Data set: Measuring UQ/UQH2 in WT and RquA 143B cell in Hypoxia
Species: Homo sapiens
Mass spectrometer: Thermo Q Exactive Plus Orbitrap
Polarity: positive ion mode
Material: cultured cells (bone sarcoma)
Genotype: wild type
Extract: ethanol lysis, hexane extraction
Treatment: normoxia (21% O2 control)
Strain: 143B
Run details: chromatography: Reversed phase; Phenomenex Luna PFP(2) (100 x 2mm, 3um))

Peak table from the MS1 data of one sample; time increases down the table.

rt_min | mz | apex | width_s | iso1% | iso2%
4.22 | 688.444 | 6.4e4 | 1 | - | -
4.22 | 775.531 | 6.2e4 | 4 | - | -
4.22 | 621.452 | 5.9e4 | 4 | - | -
4.22 | 683.402 | 5.8e4 | 2 | - | -
4.22 | 906.582 | 5.7e4 | 2 | 51 | -
4.22 | 821.593 | 5.7e4 | 1 | - | -
4.22 | 786.620 | 4.7e4 | 2 | - | -
4.22 | 844.612 | 4.2e4 | 2 | - | -
4.22 | 852.236 | 2.4e5 | 2 | 80 | 71
4.22 | 653.324 | 2.3e5 | 1 | 46 | 21
4.22 | 637.354 | 1.4e5 | 1 | 40 | 18
4.22 | 667.177 | 1.0e5 | 1 | 64 | 45
4.22 | 749.408 | 8.4e4 | 1 | - | -
4.22 | 828.669 | 5.4e4 | 2 | - | -
4.23 | 962.672 | 2.0e5 | 2 | 53 | 24
4.23 | 708.176 | 1.5e5 | 1 | - | -
4.23 | 950.636 | 1.2e5 | 1 | 70 | -
4.23 | 709.170 | 1.1e5 | 1 | 50 | 31
4.23 | 763.527 | 5.7e4 | 1 | - | -
4.23 | 816.568 | 5.5e4 | 2 | - | -
4.23 | 648.480 | 5.1e4 | 6 | - | -
4.23 | 652.447 | 4.7e4 | 1 | - | -
4.23 | 693.357 | 4.6e4 | 1 | - | -
4.23 | 701.960 | 4.5e4 | 1 | - | -
4.23 | 605.468 | 1.1e5 | 2 | - | -
4.23 | 703.418 | 9.7e4 | 7 | - | -
4.23 | 820.591 | 9.5e4 | 2 | - | -
4.23 | 825.545 | 8.4e4 | 2 | 57 | -
4.23 | 841.509 | 5.8e4 | 2 | - | -
4.23 | 953.547 | 5.5e4 | 1 | - | -
4.23 | 661.513 | 5.5e4 | 2 | - | -
4.23 | 626.603 | 4.6e4 | 2 | - | -
4.23 | 711.467 | 4.4e4 | 2 | - | -
4.23 | 983.599 | 1.2e5 | 2 | 51 | -
4.23 | 789.896 | 1.1e5 | 21 | - | -
4.23 | 753.554 | 1.0e5 | 1 | - | -
4.23 | 932.614 | 1.1e5 | 1 | - | -
4.23 | 679.487 | 4.7e4 | 1 | - | -
4.23 | 695.443 | 4.5e4 | 1 | - | -
4.24 | 697.521 | 1.5e5 | 2 | 45 | 17
4.24 | 603.965 | 7.9e4 | 7 | 20 | -
4.24 | 713.495 | 7.7e4 | 2 | - | -
4.24 | 714.501 | 7.0e4 | 4 | 49 | -
4.24 | 618.631 | 4.4e4 | 6 | - | -
4.24 | 977.653 | 1.1e5 | 2 | 60 | -
4.25 | 603.459 | 1.1e5 | 6 | - | -
4.25 | 969.617 | 9.2e4 | 3 | - | -
4.25 | 920.588 | 8.0e4 | 2 | - | -
4.25 | 985.577 | 6.5e4 | 4 | - | -
4.25 | 993.631 | 5.9e4 | 1 | - | -
4.25 | 629.474 | 8.4e4 | 2 | 52 | -
4.25 | 645.450 | 4.9e4 | 2 | 45 | -
4.25 | 973.732 | 4.5e4 | 2 | - | -
4.25 | 624.510 | 4.3e4 | 1 | - | -
4.25 | 980.695 | 4.3e4 | 7 | - | -
4.25 | 623.384 | 9.8e4 | 1 | 45 | -
4.25 | 693.428 | 5.6e4 | 1 | - | -
4.25 | 707.022 | 4.4e4 | 3 | - | -
4.25 | 632.986 | 9.8e4 | 5 | - | -
4.25 | 631.622 | 7.4e4 | 2 | - | -
4.25 | 611.604 | 6.2e4 | 8 | - | -
4.25 | 634.653 | 4.8e4 | 2 | 32 | -
4.25 | 626.610 | 4.4e4 | 1 | - | -
4.26 | 801.542 | 1.1e5 | 3 | - | -
4.26 | 817.505 | 5.5e4 | 1 | - | -
4.26 | 661.517 | 1.3e5 | 6 | 49 | -
4.27 | 843.529 | 5.4e4 | 3 | - | -
4.27 | 624.569 | 5.2e4 | 1 | - | -
4.27 | 825.524 | 1.5e5 | 1 | 51 | -
4.27 | 615.493 | 7.8e4 | 3 | 57 | -
4.27 | 650.531 | 6.7e4 | 2 | 62 | -
4.27 | 786.615 | 5.0e4 | 1 | - | -
4.27 | 922.680 | 2.4e5 | 2 | 61 | 28
4.27 | 677.472 | 1.5e5 | 2 | - | -
4.27 | 679.479 | 1.1e5 | 1 | - | -
4.27 | 967.609 | 8.9e4 | 1 | - | -
4.27 | 642.517 | 6.1e4 | 2 | - | -
4.27 | 946.593 | 6.0e4 | 1 | - | -
4.27 | 824.643 | 4.8e4 | 1 | - | -
4.27 | 823.630 | 4.3e4 | 2 | - | -
4.27 | 810.583 | 2.4e5 | 2 | - | -
4.27 | 723.548 | 2.1e5 | 2 | 54 | -
4.27 | 835.640 | 1.0e5 | 2 | - | -
4.27 | 692.538 | 8.6e4 | 2 | - | -
4.27 | 674.538 | 7.3e4 | 2 | 66 | -
4.27 | 731.546 | 7.3e4 | 5 | - | -
4.27 | 647.461 | 5.0e4 | 3 | - | -
4.27 | 639.498 | 5.0e4 | 2 | - | -
4.28 | 718.550 | 1.4e5 | 1 | - | -
4.28 | 749.569 | 1.0e5 | 3 | - | -
4.28 | 853.569 | 7.7e4 | 1 | - | -
4.28 | 816.628 | 7.5e4 | 1 | - | -
4.28 | 697.492 | 7.2e4 | 1 | 66 | -
4.28 | 642.511 | 6.7e4 | 4 | - | -
4.28 | 802.555 | 5.9e4 | 2 | - | -
4.28 | 714.519 | 4.9e4 | 1 | 63 | -
4.28 | 695.460 | 4.2e4 | 2 | - | -
4.28 | 834.604 | 2.2e5 | 1 | - | -
4.28 | 681.495 | 2.0e5 | 3 | - | -
4.28 | 800.629 | 1.8e5 | 1 | 31 | -
